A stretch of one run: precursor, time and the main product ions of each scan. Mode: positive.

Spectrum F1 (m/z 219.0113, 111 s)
# M/Z,I
159.008,100.0
143.985,36.2
140.996,19.9
158.957,17.9
219.011,16.3
145.979,12.3
134.959,7.5
168.953,7.2
182.019,6.1
113.018,5.9

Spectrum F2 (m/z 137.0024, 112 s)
# M/Z,I
95.999,100.0
86.992,82.4
95.010,61.2
104.015,51.8
86.002,37.1
77.985,14.1
87.984,9.6
97.004,7.8
87.928,7.3
76.998,6.1

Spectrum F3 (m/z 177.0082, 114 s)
# M/Z,I
95.009,100.0
104.015,43.3
96.005,34.6
86.003,24.2
116.006,19.7
86.995,19.3
117.003,12.6
118.001,12.1
105.013,11.6
87.995,10.2

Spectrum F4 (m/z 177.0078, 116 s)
# M/Z,I
95.009,100.0
96.007,42.3
104.015,33.1
86.003,29.0
116.005,18.3
117.004,15.8
86.994,14.0
105.013,11.9
125.012,10.8
126.010,9.3

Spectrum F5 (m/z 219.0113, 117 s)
# M/Z,I
159.008,100.0
143.984,25.2
219.011,12.6
99.007,9.5
125.973,7.7
140.997,7.5
122.988,7.1
161.991,5.8
141.989,5.8
177.022,5.2

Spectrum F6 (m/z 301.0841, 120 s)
# M/Z,I
251.047,100.0
283.109,86.8
211.087,49.2
185.072,43.2
223.051,42.3
195.054,30.6
167.061,25.2
247.094,16.7
239.083,15.3
193.077,14.9

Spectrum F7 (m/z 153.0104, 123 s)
# M/Z,I
97.007,100.0
140.981,68.4
101.015,60.8
78.996,55.9
141.015,39.2
123.008,35.4
110.018,26.4
109.012,25.7
104.994,24.5
118.017,24.3

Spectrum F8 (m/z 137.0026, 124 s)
# M/Z,I
95.999,100.0
95.009,93.1
86.993,80.1
104.014,64.2
77.986,36.3
85.999,18.3
97.002,15.2
87.997,15.1
116.005,13.6
125.012,12.6

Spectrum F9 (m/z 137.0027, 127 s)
# M/Z,I
95.009,100.0
86.992,69.0
95.999,61.3
104.016,58.5
77.987,24.5
86.002,13.0
103.994,7.9
116.006,6.8
87.998,6.6
97.004,6.1

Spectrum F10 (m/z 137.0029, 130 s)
# M/Z,I
95.009,100.0
95.999,81.6
86.992,79.1
104.014,41.3
77.988,28.1
86.002,27.9
116.007,17.5
97.003,7.1
87.928,6.5
79.022,5.6

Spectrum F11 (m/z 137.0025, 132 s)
# M/Z,I
95.010,100.0
86.993,75.8
95.999,62.2
77.987,37.1
86.003,29.8
104.015,18.8
116.005,12.5
125.012,11.3
97.994,6.3
107.989,5.8

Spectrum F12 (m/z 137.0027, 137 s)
# M/Z,I
95.010,100.0
86.992,93.4
95.999,87.1
104.012,37.3
77.988,32.2
116.005,31.8
86.001,22.1
97.001,19.7
90.946,10.5
79.023,10.4

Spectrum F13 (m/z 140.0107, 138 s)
# M/Z,I
97.007,100.0
99.003,59.0
80.990,35.0
124.966,34.7
117.014,23.3
78.995,20.9
125.004,16.9
88.992,11.2
132.005,10.9
95.030,10.8

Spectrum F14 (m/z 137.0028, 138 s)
# M/Z,I
95.010,100.0
104.014,61.4
95.998,55.4
86.992,41.4
86.003,17.9
103.999,16.6
116.007,12.8
77.986,12.0
76.997,9.6
107.001,7.5

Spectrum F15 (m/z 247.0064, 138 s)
# M/Z,I
159.007,100.0
187.003,83.4
186.929,64.0
143.011,52.1
143.984,40.2
171.904,37.2
168.992,34.1
168.918,31.4
125.001,29.7
153.895,27.3

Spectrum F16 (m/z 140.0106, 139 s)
# M/Z,I
99.003,100.0
124.968,48.6
97.004,48.0
79.018,32.3
134.957,20.8
110.010,20.3
122.966,19.3
80.990,18.6
125.002,16.7
119.015,16.1

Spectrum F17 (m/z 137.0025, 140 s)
# M/Z,I
95.010,100.0
86.992,50.2
95.998,47.7
104.014,34.1
116.007,16.5
125.012,14.7
86.003,12.8
77.989,8.9
76.996,6.1
87.997,5.4

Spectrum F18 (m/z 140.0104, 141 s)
# M/Z,I
99.003,100.0
97.006,69.2
80.990,36.6
78.995,32.4
88.992,24.0
124.965,21.9
90.987,14.5
78.956,13.7
110.011,12.2
76.962,11.4

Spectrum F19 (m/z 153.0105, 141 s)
# M/Z,I
97.008,100.0
123.009,44.3
141.015,38.4
110.019,36.6
141.990,23.8
101.015,17.2
104.995,16.7
108.991,14.2
90.980,13.8
118.019,13.7

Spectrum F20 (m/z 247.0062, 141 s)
# M/Z,I
159.008,100.0
187.002,60.4
171.904,52.1
186.928,42.7
143.012,42.6
143.984,40.5
168.992,32.6
125.003,26.9
153.896,26.5
140.996,18.4

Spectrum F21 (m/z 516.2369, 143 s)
# M/Z,I
469.234,100.0
369.184,56.8
163.136,30.8
470.234,24.2
351.164,23.3
237.067,22.5
161.122,22.2
516.234,21.2
164.147,18.2
335.142,18.0

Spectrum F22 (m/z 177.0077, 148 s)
# M/Z,I
95.009,100.0
104.014,53.5
96.007,29.6
116.006,26.1
86.002,25.8
105.012,11.4
117.004,11.3
125.011,10.6
97.001,10.5
86.998,10.3

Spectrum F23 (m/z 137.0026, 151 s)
# M/Z,I
86.992,100.0
95.009,76.6
95.999,58.9
86.002,43.1
104.015,29.9
116.007,16.8
77.985,16.1
125.011,9.7
105.007,8.3
99.006,7.0

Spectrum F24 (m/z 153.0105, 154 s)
# M/Z,I
97.008,100.0
78.997,51.6
110.020,37.2
101.014,36.9
140.980,33.0
118.016,23.2
122.971,20.1
141.020,18.8
109.009,17.7
132.015,16.6

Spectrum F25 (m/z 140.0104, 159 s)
# M/Z,I
97.008,100.0
99.004,70.1
124.966,32.8
78.996,23.6
126.983,15.6
88.992,15.3
117.015,15.2
89.998,13.2
125.959,12.7
79.021,10.8

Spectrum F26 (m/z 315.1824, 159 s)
# M/Z,I
79.019,100.0
116.007,66.7
161.062,57.0
193.088,52.5
218.102,38.8
133.066,36.5
125.010,30.0
315.185,30.0
121.069,29.6
146.007,28.1

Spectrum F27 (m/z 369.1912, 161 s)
# M/Z,I
369.191,100.0
337.163,46.0
305.138,9.0
338.167,6.6
154.942,3.4
319.149,3.0
189.124,2.7
171.026,2.6
337.103,2.4
291.074,2.2

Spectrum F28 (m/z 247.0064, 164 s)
# M/Z,I
159.008,100.0
143.012,52.4
186.928,48.0
171.907,42.5
187.002,41.9
153.895,31.5
143.984,26.0
125.002,23.6
168.990,22.6
168.920,17.7

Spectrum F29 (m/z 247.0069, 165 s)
# M/Z,I
159.008,100.0
187.003,63.5
143.013,41.1
171.906,41.0
186.927,28.6
168.919,26.8
168.991,25.5
125.001,23.4
143.984,21.4
90.903,19.1

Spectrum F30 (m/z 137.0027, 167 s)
# M/Z,I
95.009,100.0
86.992,87.0
95.999,61.0
77.987,43.7
104.014,27.6
116.006,26.5
86.003,24.2
125.008,8.4
102.953,8.0
87.995,6.1

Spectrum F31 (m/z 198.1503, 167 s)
# M/Z,I
198.150,100.0
86.058,41.2
180.139,10.4
95.089,6.1
93.071,5.9
87.063,5.4
130.127,4.8
84.045,4.3
156.984,4.2
91.014,4.1

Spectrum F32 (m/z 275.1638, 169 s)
# M/Z,I
275.164,100.0
146.080,14.9
79.018,12.1
121.103,7.0
215.026,6.8
227.113,6.7
213.001,6.3
155.088,6.3
122.973,5.6
70.045,5.6

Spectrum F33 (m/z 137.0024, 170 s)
# M/Z,I
86.992,100.0
95.999,82.6
95.009,82.4
104.014,26.1
86.003,20.1
125.010,13.7
77.985,10.4
97.004,8.9
87.999,7.3
116.005,6.1

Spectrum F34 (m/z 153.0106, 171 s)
# M/Z,I
97.008,100.0
79.020,50.4
140.981,50.3
78.997,43.7
118.014,30.5
88.990,19.9
104.962,17.0
141.980,16.4
74.930,14.5
104.987,14.0

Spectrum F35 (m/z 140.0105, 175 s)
# M/Z,I
99.003,100.0
124.965,45.0
117.017,44.8
76.962,44.5
88.993,37.2
97.011,36.7
122.969,24.3
80.989,23.4
105.025,18.4
79.018,13.1

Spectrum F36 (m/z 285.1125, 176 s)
# M/Z,I
285.110,100.0
199.119,13.9
109.064,10.9
128.062,10.8
131.083,9.3
203.130,9.2
203.109,8.6
175.082,7.9
93.067,7.6
240.161,7.5

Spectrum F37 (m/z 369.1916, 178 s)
# M/Z,I
369.188,100.0
337.162,18.0
131.086,5.7
351.188,5.6
129.071,5.5
218.154,5.1
284.141,3.5
194.080,3.3
119.080,3.3
142.080,3.1

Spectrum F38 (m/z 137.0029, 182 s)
# M/Z,I
96.000,100.0
95.009,93.8
86.992,89.3
77.987,39.9
104.014,34.9
86.003,27.0
97.004,21.0
116.008,19.2
76.997,12.0
102.953,6.4

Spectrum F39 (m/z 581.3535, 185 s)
# M/Z,I
79.021,100.0
467.318,92.8
439.323,44.6
319.157,41.7
187.148,28.3
201.169,28.1
421.310,26.4
119.086,25.5
173.134,19.7
107.085,16.9

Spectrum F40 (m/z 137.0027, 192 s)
# M/Z,I
95.010,100.0
95.998,57.4
86.992,49.6
104.015,47.4
77.987,14.2
116.006,14.2
99.006,6.7
86.003,6.5
102.953,6.0
97.997,5.7

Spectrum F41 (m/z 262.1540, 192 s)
# M/Z,I
234.157,100.0
156.094,32.3
157.101,31.6
141.069,23.8
143.086,22.6
199.111,20.5
129.070,19.8
171.117,18.9
262.152,17.1
202.132,15.2

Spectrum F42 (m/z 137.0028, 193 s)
# M/Z,I
95.010,100.0
86.992,79.7
95.998,78.9
104.014,36.1
77.987,28.6
86.001,21.4
116.006,17.0
97.003,11.8
87.995,8.8
76.996,6.9

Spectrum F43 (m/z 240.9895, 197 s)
# M/Z,I
84.958,100.0
180.985,92.4
198.994,35.6
102.971,23.5
162.976,23.3
134.976,18.0
120.981,17.7
182.072,14.5
153.069,11.9
184.983,10.5

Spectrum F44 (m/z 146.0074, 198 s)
# M/Z,I
95.009,100.0
104.015,87.8
96.000,32.4
86.993,31.2
86.004,27.5
77.986,23.5
116.914,13.3
97.003,8.7
115.986,8.0
91.897,8.0

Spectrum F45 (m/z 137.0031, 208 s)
# M/Z,I
95.009,100.0
86.992,92.6
95.999,88.2
77.987,30.6
76.995,24.6
104.014,24.3
116.007,17.8
86.000,17.8
125.009,10.5
107.002,8.1

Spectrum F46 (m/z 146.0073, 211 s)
# M/Z,I
95.008,100.0
95.998,61.5
134.918,30.2
86.990,22.7
134.001,17.4
87.900,15.5
104.012,15.5
77.984,13.1
112.957,12.0
71.927,11.3

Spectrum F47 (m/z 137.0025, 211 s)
# M/Z,I
95.009,100.0
86.992,66.7
104.014,47.0
95.998,42.2
77.988,24.4
86.002,14.1
116.007,14.0
102.950,8.3
118.002,7.9
107.991,7.5

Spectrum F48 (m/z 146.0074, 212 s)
# M/Z,I
95.009,100.0
86.993,28.9
95.997,25.8
77.985,24.9
104.015,20.2
86.002,16.3
90.947,9.9
84.004,7.7
118.953,7.6
74.011,7.1

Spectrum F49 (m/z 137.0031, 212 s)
# M/Z,I
95.009,100.0
86.993,89.4
95.998,57.1
86.003,26.8
104.015,21.1
77.986,17.7
116.005,17.3
97.002,10.7
78.993,6.1
73.978,5.3

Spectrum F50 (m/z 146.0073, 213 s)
# M/Z,I
104.015,100.0
95.998,69.3
86.993,61.0
95.010,44.2
86.003,26.1
116.004,10.1
77.988,10.0
88.961,9.9
135.940,9.9
120.926,9.9

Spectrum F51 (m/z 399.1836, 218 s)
# M/Z,I
301.217,100.0
399.182,91.6
195.103,78.4
191.076,22.4
303.051,17.1
380.361,16.8
233.116,16.5
380.312,15.7
157.104,15.5
360.230,15.4

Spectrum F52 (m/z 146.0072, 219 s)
# M/Z,I
95.009,100.0
104.014,46.3
95.999,28.8
86.005,23.2
86.993,23.0
96.978,11.3
134.922,9.8
97.010,8.8
124.998,8.2
108.980,7.7

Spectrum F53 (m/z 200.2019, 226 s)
# M/Z,I
200.204,100.0
132.964,25.8
173.050,11.4
130.127,11.3
134.977,9.1
105.045,8.7
154.080,5.2

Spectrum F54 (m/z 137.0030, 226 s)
# M/Z,I
95.999,100.0
95.007,60.9
86.992,55.2
104.015,48.1
86.003,30.0
77.986,23.9
87.998,10.8
94.957,9.3
116.005,8.9
76.999,7.8

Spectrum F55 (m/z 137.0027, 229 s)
# M/Z,I
95.009,100.0
86.994,94.1
95.998,59.7
104.014,43.2
86.001,38.7
77.989,22.6
102.952,18.1
118.945,14.7
97.993,9.4
88.004,8.6

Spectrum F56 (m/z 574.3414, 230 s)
# M/Z,I
574.341,100.0
204.102,10.3
188.108,7.0
556.331,6.0
190.087,5.5
272.162,4.9
416.204,4.7
109.102,4.0
160.079,3.7
161.085,3.4

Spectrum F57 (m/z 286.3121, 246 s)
# M/Z,I
286.310,100.0
132.040,17.4
149.070,8.5
228.022,8.2
182.080,7.8
231.011,7.5
131.084,7.1
71.083,6.6
155.033,6.4
277.066,5.6

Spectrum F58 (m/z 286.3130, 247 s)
# M/Z,I
286.311,100.0
105.070,14.3
268.293,10.3
226.078,10.3
89.894,9.9
126.027,9.5
231.137,9.4
217.051,5.9
120.087,4.0
190.955,3.9

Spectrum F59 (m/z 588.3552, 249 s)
# M/Z,I
588.355,100.0
416.206,13.0
528.331,11.8
556.327,8.8
272.171,6.6
174.096,5.6
161.084,4.8
202.123,4.2
216.144,4.1
188.106,4.0

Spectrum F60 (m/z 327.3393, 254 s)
# M/Z,I
327.336,100.0
188.928,12.7
75.055,6.2
170.923,5.1
206.943,3.3
95.090,3.2
191.914,3.1
147.924,2.7
137.927,2.3
215.070,1.9

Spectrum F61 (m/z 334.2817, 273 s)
# M/Z,I
256.264,100.0
79.021,30.8
257.269,11.3
256.218,7.0
170.966,4.5
102.093,4.2
116.105,4.0

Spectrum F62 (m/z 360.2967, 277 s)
# M/Z,I
79.020,100.0
282.283,42.3
300.876,26.6
265.253,18.2
155.956,15.8
289.904,13.8
86.056,11.7
139.111,11.4
172.957,11.1
298.885,10.7

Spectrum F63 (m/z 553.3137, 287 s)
# M/Z,I
363.170,100.0
251.047,91.7
307.108,63.2
419.236,52.0
475.300,37.5
420.241,17.3
364.178,16.3
252.047,12.6
355.070,9.7
299.059,9.2

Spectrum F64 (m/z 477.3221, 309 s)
# M/Z,I
477.318,100.0
365.194,10.4
253.070,2.5
366.194,1.3
192.017,1.1
414.747,1.1
326.682,1.0
71.085,1.0
109.021,1.0
156.042,1.0

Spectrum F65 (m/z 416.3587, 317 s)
# M/Z,I
79.020,100.0
338.341,82.4
321.317,18.7
303.303,14.4
339.345,13.9
135.116,8.8
149.134,7.7
254.247,7.0
109.102,6.7
81.068,6.6

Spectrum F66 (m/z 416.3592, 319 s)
# M/Z,I
79.020,100.0
338.342,57.0
339.348,18.3
97.098,10.2
198.187,9.7
119.087,9.0
83.081,8.9
81.070,7.8
303.309,6.8
283.725,6.6

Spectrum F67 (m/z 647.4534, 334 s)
# M/Z,I
647.454,100.0
535.328,10.2
423.201,3.1
536.326,3.0
405.186,1.4
424.201,0.7
311.073,0.5

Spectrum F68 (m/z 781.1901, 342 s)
# M/Z,I
781.190,100.0
227.047,5.4
301.056,3.6
357.062,3.6
289.002,2.6
225.050,2.3
223.067,2.3
240.050,2.1
449.121,1.8
224.071,1.6

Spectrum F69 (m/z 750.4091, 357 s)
# M/Z,I
709.384,100.0
710.387,37.1
711.384,31.3
693.356,11.2
694.358,5.8
695.351,4.9
712.388,4.0

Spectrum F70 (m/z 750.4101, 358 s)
# M/Z,I
709.384,100.0
710.387,33.1
711.384,29.0
693.353,14.1
694.351,6.9
712.379,4.4
695.355,4.3
331.146,4.0

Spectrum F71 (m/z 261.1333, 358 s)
# M/Z,I
261.131,100.0
194.012,21.2
170.996,12.0
105.043,8.2
245.074,6.9
172.964,6.6
233.899,6.3
171.042,5.9
227.159,5.4
92.944,4.6

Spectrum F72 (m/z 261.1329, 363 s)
# M/Z,I
261.130,100.0
170.997,14.4
91.053,10.3
233.892,7.7
92.947,7.7
154.948,7.6
238.881,7.2
74.935,7.0
166.962,6.8
218.125,6.2

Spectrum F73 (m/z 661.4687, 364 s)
# M/Z,I
661.468,100.0
549.341,10.9
291.242,4.7
550.349,4.1
236.161,3.5
437.218,2.2
295.236,1.7
307.230,1.7
461.376,1.4
325.090,1.2

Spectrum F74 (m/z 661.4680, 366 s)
# M/Z,I
661.468,100.0
549.339,12.5
550.343,4.9
437.207,4.1
325.086,1.8
549.285,0.9
419.203,0.9
438.220,0.9
354.894,0.7
326.077,0.7

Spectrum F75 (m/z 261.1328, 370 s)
# M/Z,I
261.133,100.0
152.985,13.1
170.994,9.2
156.963,7.1
238.879,6.6
133.068,6.5
245.154,6.1
163.983,6.0
79.050,5.5
132.964,5.3

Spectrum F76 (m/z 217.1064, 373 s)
# M/Z,I
217.108,100.0
80.946,11.1
131.048,10.9
159.889,8.9
194.911,8.5
164.929,7.7
129.996,7.6
176.103,7.2
199.107,7.0
106.064,6.3

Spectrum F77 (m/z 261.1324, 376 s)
# M/Z,I
261.130,100.0
170.997,21.0
146.071,17.2
190.987,11.1
172.961,10.4
152.985,9.7
105.033,9.5
194.010,8.8
156.967,8.4
184.944,7.1

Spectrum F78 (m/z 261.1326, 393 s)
# M/Z,I
261.131,100.0
161.096,14.5
170.999,12.4
91.055,12.1
193.997,10.4
194.018,9.8
79.020,9.1
118.080,7.0
152.961,5.7
217.161,5.5

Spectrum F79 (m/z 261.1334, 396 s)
# M/Z,I
261.132,100.0
189.003,8.3
92.948,7.5
194.010,7.3
245.155,5.7
105.080,5.6
147.086,5.4
229.066,4.8
152.979,4.6
91.054,4.4

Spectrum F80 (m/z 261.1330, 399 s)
# M/Z,I
261.131,100.0
154.955,8.2
92.947,7.6
133.061,5.4
137.927,4.4
116.968,4.2
204.011,4.0
190.991,3.3
229.120,3.1
149.070,3.0

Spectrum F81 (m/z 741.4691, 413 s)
# M/Z,I
495.268,100.0
663.457,77.3
439.204,72.1
607.397,52.8
551.329,51.1
383.142,38.2
496.271,29.6
664.464,20.9
327.079,17.7
608.398,15.4

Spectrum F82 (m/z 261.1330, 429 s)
# M/Z,I
261.131,100.0
161.094,11.9
170.995,8.0
164.106,5.0
116.973,4.9
105.070,4.5
204.007,4.5
109.951,4.3
204.105,4.1
191.083,3.8

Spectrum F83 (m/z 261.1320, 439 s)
# M/Z,I
261.130,100.0
194.017,14.6
210.886,11.2
178.112,7.6
220.871,7.2
174.065,6.0
128.064,6.0
109.927,5.7
109.100,5.5
170.997,5.5

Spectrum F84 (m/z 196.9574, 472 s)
# M/Z,I
134.957,100.0
152.967,53.3
150.952,44.8
101.950,33.4
139.924,22.8
136.953,20.3
79.019,20.0
155.981,15.3
132.952,14.9
121.961,13.7

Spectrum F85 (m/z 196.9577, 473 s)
# M/Z,I
134.957,100.0
119.933,41.1
150.948,35.9
141.917,29.0
78.920,26.0
152.967,22.8
168.962,18.2
108.960,17.6
101.114,17.1
120.940,16.5

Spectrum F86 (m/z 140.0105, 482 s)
# M/Z,I
97.007,100.0
99.003,55.4
124.965,38.7
78.996,37.2
119.014,22.6
125.972,19.1
80.988,14.7
119.000,14.6
122.965,14.6
110.012,14.1

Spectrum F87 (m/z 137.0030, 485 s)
# M/Z,I
95.009,100.0
86.992,64.8
95.999,63.4
104.015,52.0
86.003,46.6
77.987,33.5
97.005,16.7
116.006,16.5
87.994,7.4
87.927,5.3

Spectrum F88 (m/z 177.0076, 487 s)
# M/Z,I
95.009,100.0
104.014,55.1
96.005,28.5
116.005,21.6
86.002,18.8
97.004,17.1
117.005,15.0
105.012,14.9
147.007,11.7
86.995,11.5

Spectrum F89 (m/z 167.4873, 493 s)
# M/Z,I
134.958,100.0
152.967,86.4
101.999,69.6
108.017,51.7
100.001,51.7
109.008,47.1
134.920,36.0
123.991,29.5
152.930,29.1
116.910,22.3

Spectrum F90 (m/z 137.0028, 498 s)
# M/Z,I
95.008,100.0
95.998,84.2
104.015,67.8
86.992,56.7
99.004,17.6
125.012,16.6
86.005,9.3
116.005,8.3
77.988,7.5
97.000,6.9

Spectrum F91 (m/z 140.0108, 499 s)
# M/Z,I
97.007,100.0
99.004,53.4
78.995,30.3
122.968,20.0
119.015,19.5
125.973,15.0
124.961,14.3
108.989,14.3
101.003,14.1
115.019,14.1

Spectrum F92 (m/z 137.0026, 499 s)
# M/Z,I
95.008,100.0
104.014,89.2
86.993,75.1
95.998,48.1
116.006,26.3
86.001,16.5
125.015,15.6
118.005,11.3
77.986,10.3
79.008,7.5

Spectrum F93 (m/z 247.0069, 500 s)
# M/Z,I
159.007,100.0
187.003,76.5
143.013,42.4
168.992,36.2
186.928,32.9
143.983,31.3
171.906,26.0
140.997,21.0
125.002,20.4
168.915,17.0

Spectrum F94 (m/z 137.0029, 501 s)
# M/Z,I
95.009,100.0
86.992,57.8
104.014,54.2
95.999,52.0
77.987,24.9
97.009,18.8
116.005,12.8
86.003,10.3
76.998,9.1
125.008,7.0

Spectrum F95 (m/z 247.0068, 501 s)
# M/Z,I
159.008,100.0
187.001,59.4
186.928,38.3
143.014,34.9
143.985,29.8
168.994,21.9
125.003,20.7
168.918,19.0
171.905,18.1
153.896,18.0

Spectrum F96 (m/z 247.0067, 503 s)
# M/Z,I
159.008,100.0
187.002,56.5
143.013,41.0
168.918,28.4
143.983,26.6
171.906,25.2
168.991,24.1
186.928,23.2
140.995,17.1
125.001,16.7

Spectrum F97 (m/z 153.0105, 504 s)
# M/Z,I
97.008,100.0
78.995,37.5
123.010,31.3
141.018,24.4
140.979,21.4
101.013,19.7
104.994,17.8
110.020,16.0
90.947,15.8
118.018,14.9

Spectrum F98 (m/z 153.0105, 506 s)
# M/Z,I
97.008,100.0
141.016,56.5
123.009,39.3
104.997,36.7
110.019,32.9
140.979,32.7
101.015,32.4
78.996,21.8
88.991,21.6
118.018,19.7

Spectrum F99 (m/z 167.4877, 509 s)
# M/Z,I
108.017,100.0
134.957,81.7
101.998,66.8
109.006,61.8
100.002,46.8
111.003,45.2
134.924,43.9
152.966,41.7
92.992,39.7
101.006,36.8

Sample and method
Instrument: Maxis II HD Bruker q-TOF
Preparation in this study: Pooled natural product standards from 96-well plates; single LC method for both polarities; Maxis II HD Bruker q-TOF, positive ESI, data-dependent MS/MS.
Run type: standard
Dataset: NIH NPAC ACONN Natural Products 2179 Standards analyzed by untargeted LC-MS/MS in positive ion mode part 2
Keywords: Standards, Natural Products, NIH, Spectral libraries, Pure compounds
